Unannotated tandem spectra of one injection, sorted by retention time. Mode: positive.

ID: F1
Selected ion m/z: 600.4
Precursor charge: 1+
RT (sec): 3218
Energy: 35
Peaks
582.4  100; 508.4  96; 581.4  90;
507.3  90; 221.2  40; 377.3  18;
207.2  15; 563.4  14; 564.5  13;
391.4  13; 197.3  13; 392.3  12;
352.4  12; 222.1  12; 313.3  11;
259.4  11; 209.3  10; 378.3  10;
359.4  10; 419.3  10; 299.4  10;
373.4  9; 181.1  9; 542.6  9;
420.5  9; 326.3  9; 325.3  8;
225.3  8; 249.3  8; 286.5  8;
208.3  8; 233.1  8; 544.4  8;
493.6  8; 289.4  7; 417.1  7
//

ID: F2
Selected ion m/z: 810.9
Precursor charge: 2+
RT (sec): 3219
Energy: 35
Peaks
736.6  100; 680.1  49; 1164.6  14;
788.5  11; 1165.6  11; 665.8  9;
722.4  9; 1065.5  8; 787.8  8;
737.6  8; 680.9  7; 666.5  7;
1221.6  7; 723.0  6; 727.8  6;
793.2  6; 1222.5  5; 1066.6  4;
794.0  4; 801.8  4; 995.5  3;
994.5  3; 713.9  2; 456.4  2;
308.2  2
//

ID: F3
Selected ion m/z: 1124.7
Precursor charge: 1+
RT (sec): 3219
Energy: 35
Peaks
1065.7  100; 1066.6  92; 1106.7  24;
1105.7  22; 994.6  7; 995.7  7;
1096.7  4; 1095.7  4; 1038.7  3;
1037.6  3; 863.4  3; 898.6  2
//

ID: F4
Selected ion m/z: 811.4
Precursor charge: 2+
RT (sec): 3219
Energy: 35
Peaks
737.0  100; 680.2  58; 736.3  50;
788.2  23; 666.3  18; 1165.6  16;
681.0  16; 1164.6  15; 722.8  13;
793.6  10; 1065.6  10; 1222.5  9;
801.8  8; 727.9  8; 789.0  7;
994.5  6; 1221.5  6; 723.6  6;
1066.6  6; 1166.7  5; 667.0  4;
308.2  4; 456.3  3; 439.1  3;
1137.7  2; 1223.5  2; 1359.6  2;
1067.4  2; 538.4  2
//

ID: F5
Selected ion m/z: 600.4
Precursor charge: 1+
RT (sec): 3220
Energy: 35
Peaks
508.5  100; 582.4  95; 581.4  59;
507.4  53; 221.2  25; 207.0  13;
564.3  13; 392.3  12; 378.3  12;
209.2  12; 441.4  10; 352.1  10;
377.4  10; 222.3  9; 490.5  9;
374.4  9; 251.3  9; 414.9  9;
391.4  8; 281.3  8; 180.9  8;
247.2  8; 208.3  7; 419.4  7;
365.3  7; 233.1  7; 286.3  7;
299.4  6; 287.3  6; 197.3  6;
282.2  5; 313.3  5; 544.6  5;
185.3  5; 285.1  5; 203.2  5
//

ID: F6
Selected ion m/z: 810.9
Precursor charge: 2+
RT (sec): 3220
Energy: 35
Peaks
736.6  100; 680.1  42; 722.6  14;
1164.5  14; 788.6  13; 793.4  9;
1165.5  8; 787.9  7; 681.1  7;
1065.6  7; 737.5  6; 665.7  6;
666.5  5; 1221.6  4; 801.8  4;
994.6  4; 1222.6  4; 995.6  3;
1066.5  3; 308.2  3; 728.0  2
//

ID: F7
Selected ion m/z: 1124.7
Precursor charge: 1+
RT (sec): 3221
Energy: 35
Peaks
1065.6  100; 1066.7  84; 1106.7  23;
1105.7  23; 994.6  7; 995.6  6;
1038.7  4; 1095.7  4; 1037.7  3;
1096.7  3; 863.7  2; 1061.7  2;
898.7  2
//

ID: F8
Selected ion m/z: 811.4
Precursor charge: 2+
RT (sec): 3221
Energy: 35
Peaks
736.7  100; 680.5  30; 737.6  18;
679.8  18; 788.2  17; 1165.5  12;
1164.5  10; 666.1  9; 722.7  9;
801.8  7; 793.2  6; 1066.5  5;
789.1  5; 794.0  5; 1222.5  4;
1221.5  4; 994.4  4; 1065.5  3;
727.8  3; 667.0  3; 308.3  3;
728.5  3; 995.5  3; 723.4  3;
681.4  2; 1166.7  2; 802.5  2
//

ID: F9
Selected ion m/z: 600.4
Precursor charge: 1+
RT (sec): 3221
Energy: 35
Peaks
508.4  100; 582.4  92; 507.3  81;
581.4  68; 221.1  38; 391.5  12;
222.1  12; 207.3  11; 564.5  11;
377.4  10; 441.4  10; 299.3  9;
281.3  9; 401.4  9; 209.3  9;
563.4  8; 419.5  8; 232.9  8;
373.2  7; 365.3  7; 544.2  7;
259.3  7; 247.3  7; 364.4  6;
541.2  6; 376.8  6; 225.3  6;
494.4  6; 359.5  6; 274.7  6;
192.2  6; 543.5  6; 378.4  6;
237.5  6; 286.2  6; 195.2  6
//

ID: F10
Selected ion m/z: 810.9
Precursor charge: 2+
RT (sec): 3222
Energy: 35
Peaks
736.6  100; 680.0  45; 1164.6  18;
666.2  18; 788.1  16; 1165.6  13;
737.5  11; 1065.6  9; 793.3  8;
1221.6  7; 722.4  6; 680.9  6;
727.8  5; 723.0  5; 801.7  5;
793.9  5; 788.9  4; 1222.6  4;
308.2  4; 1066.6  3; 994.4  3;
728.5  2; 995.5  2; 671.3  2;
714.4  2
//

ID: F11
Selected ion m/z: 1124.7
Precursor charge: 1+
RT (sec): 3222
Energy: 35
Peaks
1066.7  100; 1065.7  83; 1106.7  29;
1105.7  17; 995.6  7; 994.6  7;
1038.7  5; 1096.7  4; 1037.6  3;
863.6  2; 1067.7  2; 1095.7  2
//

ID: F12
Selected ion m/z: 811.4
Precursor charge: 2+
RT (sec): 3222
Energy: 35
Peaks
736.7  100; 680.1  46; 737.6  24;
788.5  16; 722.9  16; 1165.5  15;
1164.5  13; 681.0  11; 666.6  10;
1222.6  6; 793.2  6; 793.9  6;
1066.5  6; 787.9  6; 1065.6  5;
1221.6  5; 801.7  5; 665.8  5;
727.8  4; 1166.7  4; 994.4  3;
723.6  3; 995.5  3; 1223.7  2;
456.4  2; 308.2  2; 789.5  2
//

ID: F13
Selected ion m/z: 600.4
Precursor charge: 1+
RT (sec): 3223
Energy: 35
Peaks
507.3  100; 582.4  95; 508.3  91;
581.4  83; 221.1  32; 377.3  16;
299.2  13; 563.4  13; 391.3  12;
287.3  12; 564.5  11; 281.2  11;
365.4  11; 237.2  9; 207.2  9;
209.2  9; 222.3  9; 275.2  8;
392.4  8; 359.3  8; 261.3  8;
364.3  8; 415.6  8; 289.2  8;
401.6  8; 352.3  8; 378.4  7;
251.2  7; 525.5  7; 441.5  7;
442.5  7; 223.3  7; 417.4  7;
494.4  7; 489.4  7; 300.3  7
//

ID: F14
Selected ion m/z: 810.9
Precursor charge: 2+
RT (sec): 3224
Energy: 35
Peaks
736.4  100; 680.1  94; 737.0  83;
788.1  34; 722.7  27; 1164.6  26;
666.1  20; 1165.6  18; 793.3  18;
1065.5  16; 1221.6  15; 681.1  9;
801.6  9; 1222.6  7; 727.7  7;
1066.5  6; 994.5  5; 308.2  5;
794.1  4; 555.4  4; 538.2  4;
789.0  3; 995.7  3; 456.3  3;
780.4  3; 1037.5  3; 1358.8  3;
1223.6  3; 728.3  3; 1166.6  2;
509.4  2; 439.1  2; 671.2  2
//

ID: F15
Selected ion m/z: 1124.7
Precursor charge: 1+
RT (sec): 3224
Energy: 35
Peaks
1066.7  100; 1065.7  85; 1106.7  25;
1105.7  20; 995.7  6; 994.6  6;
1096.7  4; 1038.6  4; 1037.7  3;
1095.7  3; 863.4  2; 864.5  2
//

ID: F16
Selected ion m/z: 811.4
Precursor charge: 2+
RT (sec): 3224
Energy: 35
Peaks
736.7  100; 680.2  51; 737.6  25;
788.7  17; 1165.6  15; 1164.5  14;
723.1  12; 681.1  9; 793.6  7;
801.8  7; 665.8  7; 666.6  7;
722.4  6; 787.9  6; 1221.6  5;
1065.5  5; 1066.4  5; 1222.5  5;
727.8  5; 994.4  4; 1166.6  4;
728.4  3; 308.3  2; 995.4  2;
538.2  2
//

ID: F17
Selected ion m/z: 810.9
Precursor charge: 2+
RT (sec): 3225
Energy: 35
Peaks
736.6  100; 680.1  48; 788.2  21;
1164.6  19; 722.7  12; 737.4  10;
666.1  10; 1165.6  9; 1065.5  8;
1221.5  7; 793.2  6; 794.0  6;
801.7  5; 994.5  5; 680.9  4;
1066.5  4; 1222.6  4; 727.7  4;
308.2  3; 456.2  3; 723.5  2;
1166.6  2; 538.3  2; 626.4  2;
995.5  2
//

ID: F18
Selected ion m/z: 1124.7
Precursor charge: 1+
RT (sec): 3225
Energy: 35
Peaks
1066.7  100; 1065.7  73; 1106.7  26;
1105.7  16; 995.6  8; 994.6  5;
1038.7  4; 1096.7  4; 1095.7  2;
898.6  2; 1037.8  2
//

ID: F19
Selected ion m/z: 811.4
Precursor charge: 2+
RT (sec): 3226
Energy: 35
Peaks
737.0  100; 680.2  53; 736.4  47;
788.2  26; 666.5  18; 1165.6  16;
722.8  14; 1164.6  13; 681.1  12;
801.9  10; 794.1  9; 1065.6  9;
789.0  9; 1222.6  9; 738.0  7;
793.3  7; 728.0  7; 1066.6  7;
665.9  6; 723.6  6; 780.2  5;
1166.7  5; 1221.5  5; 995.5  4;
994.5  3; 308.2  3; 682.0  2;
439.1  2
//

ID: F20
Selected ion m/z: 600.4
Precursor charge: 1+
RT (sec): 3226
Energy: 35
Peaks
507.4  100; 581.4  95; 508.4  73;
582.4  45; 221.0  27; 391.4  14;
377.3  12; 563.5  10; 441.2  9;
209.1  9; 564.5  9; 365.3  9;
207.3  8; 233.2  8; 281.2  8;
359.3  8; 389.4  7; 415.3  7;
223.3  7; 287.3  7; 299.3  7;
419.4  7; 222.2  6; 493.4  6;
364.3  6; 392.3  6; 373.4  6;
489.4  6; 197.3  6; 235.2  6;
289.3  6; 494.4  5; 378.3  5;
431.4  5; 303.3  5; 327.3  5
//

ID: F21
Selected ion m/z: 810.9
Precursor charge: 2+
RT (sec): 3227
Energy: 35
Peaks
736.7  100; 680.1  42; 788.1  15;
1164.5  14; 666.1  13; 722.7  11;
793.6  8; 1165.5  7; 1221.6  6;
1065.5  5; 680.9  4; 994.5  3;
1066.6  3; 801.7  3; 789.1  3;
792.8  3; 1166.6  2; 308.3  2;
728.2  2; 1222.5  2; 667.0  2
//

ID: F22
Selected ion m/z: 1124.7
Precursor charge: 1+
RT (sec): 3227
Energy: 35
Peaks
1066.6  100; 1065.7  64; 1106.7  25;
1105.7  14; 995.8  7; 994.6  5;
1096.7  4; 1038.7  4; 1067.6  3;
864.6  3
//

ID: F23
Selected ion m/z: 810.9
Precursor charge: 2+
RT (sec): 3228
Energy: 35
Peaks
736.4  100; 680.1  94; 737.0  79;
1164.6  32; 788.1  31; 1165.6  21;
722.6  19; 665.9  14; 1221.6  14;
1065.5  11; 793.7  11; 680.9  11;
666.5  10; 727.6  10; 788.8  8;
1222.6  8; 994.4  8; 1066.5  6;
792.9  5; 801.7  4; 308.2  4;
723.5  4; 671.2  3; 995.5  3;
456.3  3; 538.2  3; 421.3  3;
555.3  3; 728.4  3; 1166.7  3;
439.3  3; 780.4  2; 396.3  2;
1136.7  2; 795.4  2; 626.4  2
//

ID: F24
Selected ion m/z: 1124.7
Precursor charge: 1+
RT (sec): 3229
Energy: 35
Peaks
1066.6  100; 1065.7  85; 1106.7  26;
1105.6  20; 994.7  7; 995.7  7;
1096.7  5; 1095.7  3; 1037.6  3;
1038.6  3; 863.6  3; 864.5  2
//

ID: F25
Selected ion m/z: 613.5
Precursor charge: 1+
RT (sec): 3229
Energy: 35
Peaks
595.5  100; 521.5  49; 539.5  30;
503.6  20; 489.3  13; 337.4  11;
557.5  11; 335.3  10; 577.4  9;
529.5  8; 543.5  7; 355.5  6;
491.3  5; 511.3  5; 323.4  5;
571.5  5; 241.2  5; 297.3  5;
341.2  5; 501.4  5; 485.4  5;
429.5  4; 415.3  4; 433.4  4;
369.4  4; 313.4  4; 317.3  4;
437.5  4; 365.5  4; 279.4  4;
361.2  4; 517.4  4; 261.2  4;
347.4  4; 457.6  4; 373.4  4
//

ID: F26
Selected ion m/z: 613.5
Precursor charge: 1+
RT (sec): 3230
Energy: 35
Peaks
595.5  100; 521.6  50; 539.5  36;
503.6  29; 335.3  13; 489.4  11;
543.5  9; 337.4  8; 517.6  8;
577.6  8; 557.4  8; 333.4  8;
355.3  7; 515.3  7; 315.4  6;
475.4  6; 525.3  6; 529.4  6;
351.1  6; 447.3  5; 259.3  5;
411.4  5; 341.4  5; 241.2  5;
379.4  5; 585.5  4; 313.4  4;
531.4  4; 395.4  4; 493.4  4;
297.3  4; 471.3  4; 383.4  4;
369.4  4; 323.3  4; 317.5  4
//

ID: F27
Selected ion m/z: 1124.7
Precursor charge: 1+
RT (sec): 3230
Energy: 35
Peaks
1066.7  100; 1065.7  72; 1106.7  28;
1105.7  13; 995.6  7; 994.6  6;
1038.7  4; 1096.8  3; 1095.7  2;
863.6  2
//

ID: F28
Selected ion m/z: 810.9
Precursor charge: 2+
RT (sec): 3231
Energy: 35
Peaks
736.6  100; 680.1  64; 1164.5  21;
788.1  17; 722.6  15; 1165.6  10;
793.7  9; 1221.6  8; 1222.5  7;
1065.4  7; 737.6  6; 665.9  6;
1066.5  5; 801.8  5; 994.5  4;
666.5  4; 727.9  3; 682.2  3;
308.2  3; 681.0  3; 792.9  2;
723.6  2
//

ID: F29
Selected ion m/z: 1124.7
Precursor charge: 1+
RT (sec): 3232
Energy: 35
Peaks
1066.6  100; 1065.7  89; 1106.7  27;
1105.6  19; 995.6  8; 994.6  7;
1096.7  4; 1038.7  4; 1095.6  3;
1037.7  3; 864.6  2
//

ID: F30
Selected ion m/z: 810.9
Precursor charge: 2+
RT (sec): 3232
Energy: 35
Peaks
736.3  100; 737.0  86; 680.5  54;
679.9  54; 1164.6  35; 788.2  30;
722.6  25; 666.1  19; 1065.5  18;
793.7  15; 1165.5  14; 1221.6  13;
728.1  11; 1222.6  10; 994.5  8;
801.8  8; 792.8  6; 1066.5  6;
308.3  6; 1166.7  5; 456.3  4;
1358.5  4; 538.3  4; 666.9  3;
1067.4  3; 439.3  3; 555.2  3;
723.5  3; 727.5  3; 789.1  3;
995.6  3; 794.5  2; 658.2  2;
438.7  2; 421.3  2; 626.3  2
//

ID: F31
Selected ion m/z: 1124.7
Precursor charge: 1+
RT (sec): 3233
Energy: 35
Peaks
1066.6  100; 1065.7  80; 1106.7  26;
1105.6  20; 995.6  6; 994.6  6;
1038.8  4; 1096.6  4; 1037.7  4;
863.5  3; 1095.6  3; 864.6  2
//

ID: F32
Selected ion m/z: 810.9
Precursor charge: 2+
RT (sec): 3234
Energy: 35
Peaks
736.3  100; 680.2  74; 737.0  66;
788.1  31; 1164.6  26; 722.6  24;
1165.6  15; 1221.5  13; 1065.5  13;
793.1  12; 727.8  9; 665.8  8;
666.5  7; 793.9  7; 994.4  5;
1222.6  5; 801.8  5; 723.5  4;
1066.6  4; 456.4  3; 308.3  3;
1358.7  3; 1166.8  2; 780.3  2;
789.1  2; 795.3  2; 995.6  2;
439.3  2; 657.4  2
//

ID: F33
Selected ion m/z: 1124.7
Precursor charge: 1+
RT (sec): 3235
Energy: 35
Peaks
1066.6  100; 1065.6  77; 1106.7  22;
1105.7  18; 995.6  7; 994.6  5;
1096.7  4; 1038.6  4; 1095.6  3;
1037.7  3; 864.5  2
//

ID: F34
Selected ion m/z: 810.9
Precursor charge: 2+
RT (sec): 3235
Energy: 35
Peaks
736.6  100; 679.9  29; 680.6  23;
788.0  17; 1164.6  14; 722.7  11;
737.4  11; 1165.6  8; 793.2  8;
666.5  7; 1221.5  7; 1065.5  6;
665.9  6; 727.7  5; 994.5  5;
794.1  5; 1066.5  4; 789.0  3;
1222.6  3; 801.7  3; 1166.6  3;
308.2  3; 728.6  2; 421.3  2;
439.4  2
//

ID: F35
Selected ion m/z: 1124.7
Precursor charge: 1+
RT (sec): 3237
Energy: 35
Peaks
1066.7  100; 1065.7  75; 1106.7  26;
1105.7  16; 995.6  7; 994.6  6;
1096.6  4; 1038.7  4; 1095.6  3;
1037.7  3; 863.5  2
//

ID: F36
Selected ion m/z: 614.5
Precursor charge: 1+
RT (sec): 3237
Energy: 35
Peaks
595.5  100; 596.5  57; 521.4  48;
522.5  29; 539.4  29; 503.4  26;
540.5  17; 335.3  12; 504.4  12;
337.3  11; 489.4  10; 577.5  10;
557.5  9; 529.4  8; 355.4  7;
544.5  7; 558.6  7; 543.5  7;
333.4  6; 559.5  6; 475.6  6;
295.4  6; 397.5  6; 423.6  6;
515.5  5; 490.4  5; 369.4  5;
415.5  5; 447.4  5; 476.6  5;
241.2  5; 323.3  5; 315.4  5;
461.4  4; 485.5  4; 341.3  4
//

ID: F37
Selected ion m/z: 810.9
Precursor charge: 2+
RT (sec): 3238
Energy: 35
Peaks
736.3  100; 680.1  96; 737.0  89;
788.1  36; 1164.6  29; 666.1  23;
722.6  21; 1165.6  16; 1221.5  12;
1065.5  12; 793.1  9; 1066.6  8;
727.9  8; 994.5  7; 793.9  6;
1222.6  6; 789.1  6; 801.7  5;
308.1  5; 439.2  4; 456.3  4;
538.2  3; 671.2  3; 1166.7  3;
1136.6  3; 779.7  3; 723.6  3;
795.4  3; 657.5  3; 1358.6  2;
995.5  2; 780.6  2; 421.3  2
//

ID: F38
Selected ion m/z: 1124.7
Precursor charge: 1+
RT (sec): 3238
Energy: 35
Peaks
1066.7  100; 1065.7  69; 1106.7  23;
1105.7  14; 995.7  6; 994.7  5;
1096.6  4; 1038.7  3; 1095.7  3;
864.5  2; 1037.6  2
//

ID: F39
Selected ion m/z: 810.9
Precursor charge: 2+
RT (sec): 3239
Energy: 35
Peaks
736.3  100; 680.1  82; 737.0  79;
1164.5  30; 788.1  25; 666.1  23;
722.7  19; 1165.6  17; 1065.5  13;
1221.5  13; 793.6  10; 1222.7  10;
727.8  9; 681.0  7; 801.7  7;
792.9  6; 1066.5  6; 994.6  6;
308.2  5; 1166.6  4; 456.2  4;
789.0  3; 439.2  3; 723.6  3;
728.7  3; 667.0  3; 609.4  2;
995.6  2
//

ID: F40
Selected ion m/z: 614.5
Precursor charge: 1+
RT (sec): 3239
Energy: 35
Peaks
595.5  100; 596.5  58; 521.5  52;
539.5  29; 522.5  24; 540.6  17;
503.5  16; 504.5  16; 577.5  10;
489.5  9; 557.5  9; 335.3  8;
337.4  8; 529.4  7; 475.4  6;
543.5  6; 559.5  6; 259.3  6;
327.4  6; 383.5  6; 333.4  5;
517.4  5; 490.5  5; 341.4  5;
560.5  5; 515.3  5; 199.3  5;
530.4  5; 336.5  4; 241.3  4;
295.1  4; 558.4  4; 544.4  4;
397.5  4; 415.4  4; 369.4  4
//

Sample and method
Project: Comparison of leaf metabolites among spinach varieties 2
